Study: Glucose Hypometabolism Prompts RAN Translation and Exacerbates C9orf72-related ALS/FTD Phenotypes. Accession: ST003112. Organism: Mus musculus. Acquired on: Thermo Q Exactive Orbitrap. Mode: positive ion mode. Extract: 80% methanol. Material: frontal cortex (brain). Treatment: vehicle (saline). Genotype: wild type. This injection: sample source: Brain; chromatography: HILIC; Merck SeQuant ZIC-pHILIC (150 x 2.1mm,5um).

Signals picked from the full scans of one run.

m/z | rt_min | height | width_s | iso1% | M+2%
273.036 | 12.65 | 2.0e5 | 12 | 9 | -
237.015 | 12.65 | 3.8e4 | 12 | - | -
290.062 | 12.65 | 2.7e4 | 13 | - | -
316.078 | 12.68 | 1.6e5 | 13 | 11 | -
188.115 | 12.68 | 1.1e5 | 12 | 13 | -
219.004 | 12.68 | 5.0e4 | 12 | - | -
313.028 | 12.68 | 4.3e4 | 12 | - | -
235.912 | 12.68 | 3.0e4 | 46 | - | -
459.113 | 12.68 | 2.8e4 | 13 | - | -
321.057 | 12.70 | 7.7e4 | 10 | - | -
273.147 | 12.70 | 6.9e4 | 30 | - | -
140.037 | 12.70 | 3.5e4 | 23 | - | -
343.039 | 12.70 | 3.4e4 | 12 | - | -
163.139 | 12.70 | 2.7e4 | 17 | - | -
303.046 | 12.72 | 2.0e5 | 13 | 10 | -
291.046 | 12.72 | 5.5e4 | 14 | - | -
357.248 | 12.74 | 8.3e4 | 22 | 16 | -
179.127 | 12.74 | 6.9e4 | 19 | - | -
119.089 | 12.76 | 1.0e5 | 374 | - | -
449.075 | 12.78 | 5.4e4 | 12 | - | -
380.856 | 12.78 | 4.4e4 | 23 | - | -
219.169 | 12.78 | 2.7e4 | 14 | - | -
304.078 | 12.81 | 4.0e4 | 14 | - | -
262.906 | 12.83 | 3.4e4 | 23 | - | -
145.133 | 12.83 | 2.6e4 | 332 | - | -
76.075 | 12.85 | 4.7e4 | 33 | - | -
152.047 | 12.85 | 3.0e4 | 113 | - | -
273.047 | 12.87 | 1.7e5 | 18 | - | -
120.101 | 12.89 | 5.6e4 | 211 | - | -
230.139 | 12.89 | 2.8e4 | 253 | - | -
260.052 | 12.89 | 2.5e4 | 8 | - | -
126.066 | 12.91 | 5.1e4 | 361 | - | -
199.131 | 12.91 | 3.8e4 | 11 | - | -
193.096 | 12.91 | 2.9e4 | 56 | - | -
160.075 | 12.93 | 4.9e5 | 37 | 10 | -
74.096 | 12.93 | 3.7e5 | 362 | - | -
177.101 | 12.93 | 3.4e5 | 39 | 13 | -
151.096 | 12.93 | 2.6e5 | 316 | - | -
194.117 | 12.93 | 1.9e5 | 434 | - | -
195.122 | 12.93 | 1.4e5 | 86 | - | -
158.117 | 12.93 | 8.2e4 | 375 | - | -
405.160 | 12.93 | 7.5e4 | 11 | - | -
193.143 | 12.93 | 6.6e4 | 89 | - | -
252.143 | 12.93 | 5.1e4 | 47 | - | -
431.175 | 12.93 | 5.1e4 | 11 | - | -
185.076 | 12.93 | 5.0e4 | 21 | - | -
522.007 | 12.93 | 4.9e4 | 15 | - | -
194.102 | 12.93 | 3.6e4 | 69 | - | -
161.128 | 12.93 | 3.2e4 | 20 | - | -
290.079 | 12.93 | 3.0e4 | 38 | - | -
258.109 | 12.95 | 1.5e5 | 38 | - | -
170.092 | 12.95 | 7.9e4 | 161 | - | -
346.123 | 12.95 | 7.5e4 | 11 | - | -
214.098 | 12.95 | 7.5e4 | 33 | - | -
749.101 | 12.95 | 6.2e4 | 11 | - | -
506.004 | 12.95 | 4.9e4 | 15 | - | -
157.133 | 12.95 | 3.7e4 | 344 | - | -
621.567 | 12.95 | 3.4e4 | 19 | - | -
575.150 | 12.95 | 2.8e4 | 10 | - | -
186.148 | 12.95 | 2.8e4 | 47 | - | -
601.973 | 12.95 | 2.7e4 | 7 | - | -
623.954 | 12.95 | 2.7e4 | 11 | - | -
709.646 | 12.95 | 2.6e4 | 7 | - | -
543.989 | 12.95 | 2.6e4 | 12 | - | -
231.133 | 12.95 | 2.5e4 | 77 | - | -
402.019 | 12.98 | 5.3e4 | 12 | - | -
97.028 | 12.98 | 2.8e4 | 12 | - | -
106.065 | 12.98 | 2.6e4 | 26 | - | -
727.120 | 13.00 | 2.8e5 | 10 | 31 | -
189.150 | 13.00 | 1.3e5 | 16 | - | -
202.122 | 13.00 | 1.1e5 | 379 | - | -
329.073 | 13.00 | 9.3e4 | 11 | - | -
709.932 | 13.00 | 8.1e4 | 11 | - | -
442.040 | 13.00 | 7.6e4 | 12 | - | -
462.040 | 13.00 | 6.5e4 | 10 | - | -
417.159 | 13.00 | 6.4e4 | 12 | - | -
710.219 | 13.00 | 4.9e4 | 33 | - | -
422.104 | 13.00 | 4.6e4 | 12 | - | -
163.125 | 13.00 | 3.4e4 | 33 | - | -
153.040 | 13.00 | 3.3e4 | 9 | - | -
260.033 | 13.00 | 3.0e4 | 6 | - | -
173.128 | 13.00 | 2.7e4 | 113 | - | -
91.014 | 13.00 | 2.5e4 | 10 | - | -
190.156 | 13.02 | 1.1e5 | 16 | - | -
519.177 | 13.02 | 7.2e4 | 21 | 24 | -
243.025 | 13.02 | 6.3e4 | 16 | - | -
408.027 | 13.02 | 3.2e4 | 15 | - | -
168.076 | 13.02 | 2.9e4 | 157 | - | -
505.082 | 13.02 | 2.6e4 | 9 | - | -
190.107 | 13.04 | 1.2e5 | 235 | - | -
366.095 | 13.04 | 1.0e5 | 12 | - | -
262.049 | 13.04 | 6.8e4 | 16 | - | -
710.076 | 13.04 | 6.5e4 | 44 | - | -
212.104 | 13.04 | 6.1e4 | 26 | - | -
127.050 | 13.04 | 5.0e4 | 365 | - | -
178.992 | 13.04 | 4.8e4 | 15 | - | -
298.186 | 13.04 | 4.6e4 | 27 | - | -
624.092 | 13.04 | 4.2e4 | 9 | - | -
383.216 | 13.04 | 4.2e4 | 48 | - | -
205.154 | 13.04 | 4.1e4 | 28 | - | -
215.093 | 13.04 | 3.7e4 | 24 | - | -
195.087 | 13.04 | 3.6e4 | 61 | - | -
374.154 | 13.04 | 3.1e4 | 24 | - | -
199.107 | 13.04 | 2.9e4 | 336 | - | -
291.117 | 13.04 | 2.8e4 | 10 | - | -
131.089 | 13.04 | 2.7e4 | 43 | - | -
191.081 | 13.04 | 2.5e4 | 61 | - | -
144.138 | 13.06 | 7.3e4 | 291 | - | -
567.060 | 13.06 | 6.0e4 | 14 | - | -
930.115 | 13.06 | 4.9e4 | 10 | - | -
124.075 | 13.06 | 4.8e4 | 359 | - | -
364.044 | 13.06 | 4.5e4 | 12 | - | -
210.169 | 13.06 | 3.0e4 | 74 | - | -
952.096 | 13.06 | 2.9e4 | 5 | - | -
422.034 | 13.08 | 4.9e5 | 14 | 10 | -
538.081 | 13.08 | 1.1e5 | 12 | - | -
302.062 | 13.08 | 5.4e4 | 16 | - | -
308.075 | 13.08 | 3.6e4 | 28 | - | -
359.083 | 13.10 | 3.3e5 | 11 | 11 | -
191.065 | 13.10 | 8.6e4 | 11 | - | -
334.123 | 13.10 | 7.7e4 | 11 | - | -
212.086 | 13.10 | 6.2e4 | 14 | - | -
709.789 | 13.10 | 4.8e4 | 29 | - | -
163.126 | 13.10 | 3.0e4 | 9 | - | -
278.062 | 13.12 | 3.6e5 | 16 | - | -
589.042 | 13.12 | 1.6e5 | 14 | 20 | -
228.195 | 13.12 | 6.7e4 | 289 | - | -
212.084 | 13.12 | 6.6e4 | 38 | - | -
157.097 | 13.12 | 5.0e4 | 360 | - | -
207.158 | 13.12 | 4.2e4 | 367 | - | -
205.081 | 13.12 | 2.8e4 | 10 | - | -
251.184 | 13.12 | 2.6e4 | 110 | - | -
306.074 | 13.12 | 2.6e4 | 30 | - | -
205.104 | 13.14 | 3.4e4 | 48 | - | -
351.067 | 13.14 | 3.4e4 | 10 | - | -
235.116 | 13.14 | 2.7e4 | 31 | - | -
188.127 | 13.14 | 2.6e4 | 320 | - | -
148.073 | 13.14 | 2.5e4 | 63 | - | -
391.282 | 13.16 | 1.3e5 | 385 | - | -
186.123 | 13.16 | 1.0e5 | 246 | - | -
621.316 | 13.16 | 4.7e4 | 9 | - | -
217.106 | 13.16 | 4.4e4 | 73 | - | -
147.112 | 13.16 | 3.8e4 | 32 | - | -
611.024 | 13.16 | 3.4e4 | 14 | - | -
118.122 | 13.16 | 2.8e4 | 96 | - | -
283.018 | 13.18 | 6.6e4 | 17 | - | -
828.253 | 13.18 | 3.5e4 | 47 | - | -
163.125 | 13.18 | 3.4e4 | 18 | - | -
372.543 | 13.18 | 2.7e4 | 14 | - | -
159.076 | 13.18 | 2.5e4 | 317 | - | -
235.079 | 13.20 | 2.5e4 | 48 | - | -
508.001 | 13.22 | 2.0e5 | 20 | 12 | -
744.079 | 13.22 | 1.9e5 | 14 | 24 | -
190.097 | 13.22 | 5.7e4 | 65 | - | -
621.442 | 13.22 | 4.9e4 | 25 | - | -
709.646 | 13.22 | 2.6e4 | 17 | - | -
277.089 | 13.24 | 7.9e4 | 14 | - | -
248.086 | 13.24 | 6.3e4 | 11 | - | -
488.189 | 13.27 | 1.2e5 | 13 | 20 | -
260.075 | 13.27 | 7.7e4 | 14 | - | -
321.065 | 13.27 | 3.7e4 | 10 | - | -
214.070 | 13.27 | 3.6e4 | 11 | - | -
299.084 | 13.29 | 3.7e5 | 11 | 13 | -
320.107 | 13.29 | 6.7e4 | 13 | - | -
828.086 | 13.29 | 3.8e4 | 34 | - | -
315.057 | 13.29 | 3.0e4 | 9 | - | -
143.081 | 13.33 | 6.4e4 | 335 | - | -
288.046 | 13.35 | 3.4e4 | 14 | - | -
240.924 | 13.35 | 2.9e4 | 48 | - | -
163.125 | 13.37 | 3.2e4 | 21 | - | -
206.077 | 13.39 | 3.4e4 | 296 | - | -
402.976 | 13.39 | 2.9e4 | 12 | - | -
305.000 | 13.41 | 4.5e4 | 12 | - | -
247.093 | 13.41 | 4.2e4 | 79 | - | -
290.097 | 13.41 | 3.4e4 | 19 | - | -
114.069 | 13.41 | 3.4e4 | 15 | - | -
130.122 | 13.41 | 2.9e4 | 333 | - | -
263.086 | 13.44 | 4.6e5 | 12 | 12 | -
109.076 | 13.44 | 5.3e4 | 338 | - | -
191.113 | 13.44 | 3.9e4 | 19 | - | -
285.068 | 13.44 | 3.4e4 | 9 | - | -
307.082 | 13.46 | 2.9e5 | 10 | 23 | -
180.086 | 13.46 | 1.5e5 | 59 | - | -
375.113 | 13.46 | 9.1e4 | 13 | 18 | -
270.147 | 13.46 | 4.7e4 | 49 | - | -
134.071 | 13.46 | 4.2e4 | 338 | - | -
189.097 | 13.46 | 3.1e4 | 23 | - | -
315.157 | 13.48 | 3.3e4 | 12 | - | -
635.139 | 13.52 | 1.1e5 | 16 | 29 | -
306.092 | 13.54 | 6.4e4 | 14 | - | -
746.095 | 13.54 | 4.8e4 | 16 | - | -
340.079 | 13.54 | 3.3e4 | 12 | - | -
249.071 | 13.59 | 2.6e5 | 13 | 10 | -
271.052 | 13.59 | 3.4e4 | 13 | - | -
163.139 | 13.59 | 2.9e4 | 20 | - | -
330.071 | 13.65 | 1.0e5 | 52 | - | -
136.086 | 13.65 | 3.0e4 | 297 | - | -
192.050 | 13.65 | 2.7e4 | 9 | - | -
163.127 | 13.68 | 3.1e4 | 11 | - | -
188.139 | 13.68 | 2.5e4 | 15 | - | -
164.929 | 13.70 | 5.1e4 | 27 | - | -
262.906 | 13.70 | 3.1e4 | 24 | - | -
300.890 | 13.70 | 2.7e4 | 44 | - | -
142.948 | 13.72 | 1.5e5 | 49 | - | -
183.974 | 13.72 | 6.8e4 | 48 | - | -
304.024 | 13.74 | 2.7e4 | 14 | - | -
569.078 | 13.76 | 3.6e4 | 14 | - | -
139.122 | 13.76 | 2.5e4 | 105 | - | -
147.055 | 13.76 | 2.5e4 | 268 | - | -
220.924 | 13.79 | 4.8e4 | 29 | - | -
189.134 | 13.83 | 2.0e5 | 19 | 9 | -
230.124 | 13.83 | 4.9e4 | 35 | - | -
233.914 | 13.83 | 4.1e4 | 54 | - | -
621.442 | 13.83 | 2.9e4 | 16 | - | -
166.049 | 13.83 | 2.5e4 | 180 | - | -
654.058 | 13.85 | 7.9e4 | 15 | 23 | -
590.087 | 13.92 | 9.9e4 | 17 | 24 | -
428.035 | 13.92 | 6.4e4 | 31 | - | -
115.086 | 13.94 | 1.5e5 | 33 | - | -
542.126 | 13.94 | 4.4e4 | 9 | - | -
259.091 | 13.94 | 4.1e4 | 14 | - | -
172.096 | 13.94 | 3.9e4 | 336 | - | -
163.125 | 13.94 | 3.8e4 | 11 | - | -
216.160 | 13.94 | 3.2e4 | 330 | - | -
244.190 | 13.94 | 2.7e4 | 213 | - | -
164.070 | 13.94 | 2.5e4 | 243 | - | -
284.051 | 13.94 | 2.5e4 | 25 | - | -
538.165 | 13.96 | 3.4e5 | 14 | 22 | -
349.060 | 13.96 | 1.3e5 | 14 | - | -
451.165 | 13.96 | 1.2e5 | 15 | 18 | -
452.149 | 13.96 | 1.0e5 | 14 | 27 | -
214.098 | 13.96 | 6.6e4 | 40 | - | -
203.149 | 13.96 | 6.5e4 | 22 | - | -
241.154 | 13.96 | 6.3e4 | 224 | - | -
212.084 | 13.96 | 6.3e4 | 39 | - | -
516.183 | 13.96 | 5.4e4 | 13 | - | -
350.154 | 13.96 | 4.7e4 | 15 | - | -
141.102 | 13.96 | 3.3e4 | 299 | - | -
378.149 | 13.96 | 2.9e4 | 11 | - | -
436.191 | 13.96 | 2.6e4 | 10 | - | -
371.042 | 13.96 | 2.5e4 | 10 | - | -
612.179 | 13.98 | 8.6e4 | 13 | 41 | -
199.180 | 13.98 | 8.0e4 | 198 | - | -
123.594 | 13.98 | 3.8e4 | 15 | - | -
653.149 | 13.98 | 3.7e4 | 9 | - | -
154.049 | 13.98 | 3.5e4 | 199 | - | -
164.081 | 13.98 | 3.4e4 | 52 | - | -
408.159 | 14.00 | 4.7e5 | 13 | 19 | -
363.149 | 14.00 | 2.0e5 | 11 | 18 | -
475.201 | 14.00 | 1.6e5 | 11 | 24 | -
609.186 | 14.00 | 1.6e5 | 9 | 30 | -
70.128 | 14.00 | 1.5e5 | 9 | - | -
366.149 | 14.00 | 1.1e5 | 14 | - | -
626.213 | 14.00 | 1.0e5 | 10 | 28 | -
378.185 | 14.00 | 6.3e4 | 16 | - | -
269.075 | 14.00 | 6.3e4 | 13 | - | -
70.127 | 14.00 | 5.8e4 | 9 | - | -
659.107 | 14.00 | 5.4e4 | 8 | - | -
447.037 | 14.00 | 5.4e4 | 15 | - | -
195.076 | 14.00 | 4.0e4 | 10 | - | -
710.076 | 14.00 | 3.7e4 | 39 | - | -
136.039 | 14.00 | 3.7e4 | 13 | - | -
247.177 | 14.00 | 3.3e4 | 18 | - | -
437.185 | 14.00 | 3.1e4 | 9 | - | -
828.087 | 14.00 | 2.7e4 | 15 | - | -
581.191 | 14.00 | 2.7e4 | 7 | - | -
287.086 | 14.02 | 2.9e5 | 13 | 14 | -
322.123 | 14.02 | 1.8e5 | 11 | - | -
158.044 | 14.02 | 1.0e5 | 15 | - | -
647.142 | 14.02 | 1.0e5 | 10 | 38 | -
667.080 | 14.02 | 9.2e4 | 15 | 31 | -
241.081 | 14.02 | 7.3e4 | 10 | - | -
155.117 | 14.02 | 6.1e4 | 362 | - | -
212.105 | 14.02 | 5.3e4 | 23 | - | -
681.088 | 14.02 | 4.0e4 | 10 | - | -
418.155 | 14.02 | 3.6e4 | 13 | - | -
212.103 | 14.02 | 3.6e4 | 28 | - | -
215.093 | 14.02 | 3.6e4 | 36 | - | -
256.164 | 14.02 | 3.5e4 | 43 | - | -
88.039 | 14.02 | 3.4e4 | 9 | - | -
76.273 | 14.02 | 3.2e4 | 13 | - | -
315.157 | 14.02 | 2.8e4 | 44 | - | -
137.107 | 14.02 | 2.8e4 | 137 | - | -
194.084 | 14.04 | 2.2e5 | 37 | - | -
305.082 | 14.04 | 9.0e4 | 11 | - | -
212.086 | 14.04 | 5.9e4 | 35 | - | -
567.176 | 14.06 | 5.4e4 | 9 | - | -
320.107 | 14.06 | 3.9e4 | 13 | - | -
163.125 | 14.06 | 3.6e4 | 26 | - | -
235.079 | 14.06 | 2.6e4 | 31 | - | -
376.999 | 14.08 | 2.2e5 | 13 | 11 | -
398.981 | 14.08 | 3.1e4 | 11 | - | -
139.122 | 14.08 | 2.8e4 | 215 | - | -
125.090 | 14.08 | 2.5e4 | 169 | - | -
245.076 | 14.10 | 1.2e5 | 14 | - | -
161.120 | 14.10 | 6.1e4 | 15 | - | -
260.171 | 14.10 | 3.2e4 | 18 | - | -
235.912 | 14.10 | 2.9e4 | 187 | - | -
285.068 | 14.15 | 4.0e4 | 12 | - | -
162.125 | 14.19 | 8.0e4 | 16 | - | -
72.081 | 14.19 | 7.5e4 | 45 | - | -
183.109 | 14.19 | 6.2e4 | 14 | - | -
372.214 | 14.19 | 4.4e4 | 23 | - | -
249.071 | 14.21 | 2.8e5 | 13 | 9 | -
291.081 | 14.21 | 1.6e5 | 12 | 13 | -
131.081 | 14.21 | 8.4e4 | 339 | - | -
218.149 | 14.21 | 3.6e4 | 17 | - | -
173.164 | 14.21 | 2.5e4 | 104 | - | -
113.071 | 14.23 | 8.9e4 | 372 | - | -
313.063 | 14.23 | 7.2e4 | 12 | - | -
271.052 | 14.23 | 3.2e4 | 12 | - | -
212.090 | 14.25 | 8.6e4 | 9 | - | -
161.122 | 14.25 | 6.5e4 | 13 | - | -
184.096 | 14.25 | 5.4e4 | 297 | - | -
97.076 | 14.25 | 4.8e4 | 343 | - | -
143.117 | 14.25 | 2.5e4 | 329 | - | -
145.108 | 14.28 | 6.2e4 | 27 | - | -
714.557 | 14.28 | 3.3e4 | 10 | - | -
466.012 | 14.30 | 1.7e5 | 14 | 11 | -
308.019 | 14.30 | 1.4e5 | 12 | - | -
152.056 | 14.32 | 6.4e4 | 22 | - | -
487.993 | 14.32 | 3.7e4 | 12 | - | -
606.082 | 14.36 | 2.7e5 | 13 | 19 | 7
259.020 | 14.36 | 4.4e4 | 17 | - | -
294.057 | 14.36 | 3.9e4 | 16 | - | -
133.071 | 14.36 | 3.2e4 | 40 | - | -
277.031 | 14.38 | 5.7e4 | 17 | - | -
628.064 | 14.38 | 3.8e4 | 14 | - | -
355.055 | 14.41 | 5.6e4 | 12 | - | -
142.938 | 14.43 | 9.2e4 | 13 | - | -
360.011 | 14.43 | 8.5e4 | 12 | - | -
212.105 | 14.43 | 3.4e4 | 13 | - | -
262.887 | 14.43 | 3.1e4 | 8 | - | -
164.920 | 14.45 | 4.0e4 | 14 | - | -
192.032 | 14.45 | 2.6e4 | 23 | - | -
183.964 | 14.47 | 7.5e4 | 13 | - | -
689.118 | 14.54 | 3.0e4 | 13 | - | -
295.058 | 14.56 | 5.8e4 | 11 | - | -
248.075 | 14.56 | 2.5e4 | 12 | - | -
325.159 | 14.60 | 3.3e4 | 17 | - | -
174.123 | 14.63 | 4.8e4 | 15 | - | -
330.057 | 14.63 | 3.6e4 | 11 | - | -
527.032 | 14.65 | 1.3e5 | 13 | 13 | -
365.048 | 14.65 | 3.0e4 | 9 | - | -
406.144 | 14.71 | 9.8e4 | 16 | 16 | -
360.067 | 14.74 | 1.8e5 | 12 | 11 | -
163.125 | 14.74 | 3.4e4 | 37 | - | -
90.091 | 14.76 | 1.1e5 | 373 | - | -
232.164 | 14.76 | 8.5e4 | 14 | - | -
191.076 | 14.76 | 7.1e4 | 21 | - | -
111.091 | 14.76 | 2.6e4 | 321 | - | -
88.075 | 14.78 | 2.1e5 | 366 | - | -
169.094 | 14.80 | 8.0e4 | 15 | - | -
358.199 | 14.82 | 2.3e5 | 13 | 17 | -
148.109 | 14.82 | 9.1e4 | 15 | - | -
113.107 | 14.82 | 5.1e4 | 325 | - | -
212.105 | 14.82 | 3.4e4 | 12 | - | -
129.102 | 14.84 | 1.4e5 | 19 | - | -
84.080 | 14.84 | 1.2e5 | 23 | - | -
222.054 | 14.84 | 1.2e5 | 300 | - | -
250.050 | 14.84 | 6.1e4 | 22 | - | -
361.120 | 14.84 | 3.2e4 | 13 | - | -
200.022 | 14.84 | 2.7e4 | 91 | - | -
236.997 | 14.86 | 2.7e5 | 19 | 7 | -
316.050 | 14.86 | 4.5e4 | 15 | - | -
230.989 | 14.86 | 4.2e4 | 14 | - | -
212.084 | 14.86 | 3.5e4 | 41 | - | -
258.979 | 14.86 | 2.8e4 | 28 | - | -
318.039 | 14.86 | 2.7e4 | 19 | - | -
306.074 | 14.89 | 1.1e5 | 14 | 13 | -
256.042 | 14.89 | 5.0e4 | 18 | - | -
210.060 | 14.89 | 4.7e4 | 14 | - | -
252.971 | 14.89 | 4.1e4 | 17 | - | -
163.138 | 14.89 | 2.8e4 | 19 | - | -
709.788 | 14.93 | 2.6e4 | 28 | - | -
163.126 | 14.95 | 3.3e4 | 40 | - | -
257.098 | 15.01 | 3.5e4 | 44 | - | -
100.039 | 15.01 | 2.8e4 | 330 | - | -
121.076 | 15.03 | 2.9e4 | 134 | - | -
229.031 | 15.03 | 2.8e4 | 10 | - | -
446.082 | 15.06 | 6.3e4 | 13 | - | -
210.169 | 15.08 | 2.5e4 | 71 | - | -
508.043 | 15.10 | 4.0e4 | 14 | - | -
174.112 | 15.10 | 2.9e4 | 306 | - | -
131.117 | 15.10 | 2.8e4 | 319 | - | -
486.061 | 15.12 | 1.7e5 | 11 | 15 | -
542.057 | 15.14 | 2.8e4 | 14 | - | -
212.090 | 15.16 | 5.5e4 | 17 | - | -
142.122 | 15.18 | 2.2e5 | 404 | - | -
175.103 | 15.18 | 3.5e4 | 15 | - | -
163.139 | 15.18 | 3.5e4 | 41 | - | -
640.043 | 15.21 | 6.6e4 | 15 | - | -
163.125 | 15.23 | 3.8e4 | 18 | - | -
158.092 | 15.27 | 2.9e5 | 24 | 6 | -
175.109 | 15.27 | 1.2e5 | 22 | - | -
386.205 | 15.29 | 1.1e5 | 20 | 16 | -
74.071 | 15.29 | 6.4e4 | 62 | - | -
130.097 | 15.31 | 2.1e5 | 30 | 9 | -
152.070 | 15.31 | 7.8e4 | 372 | - | -
156.138 | 15.31 | 5.8e4 | 336 | - | -
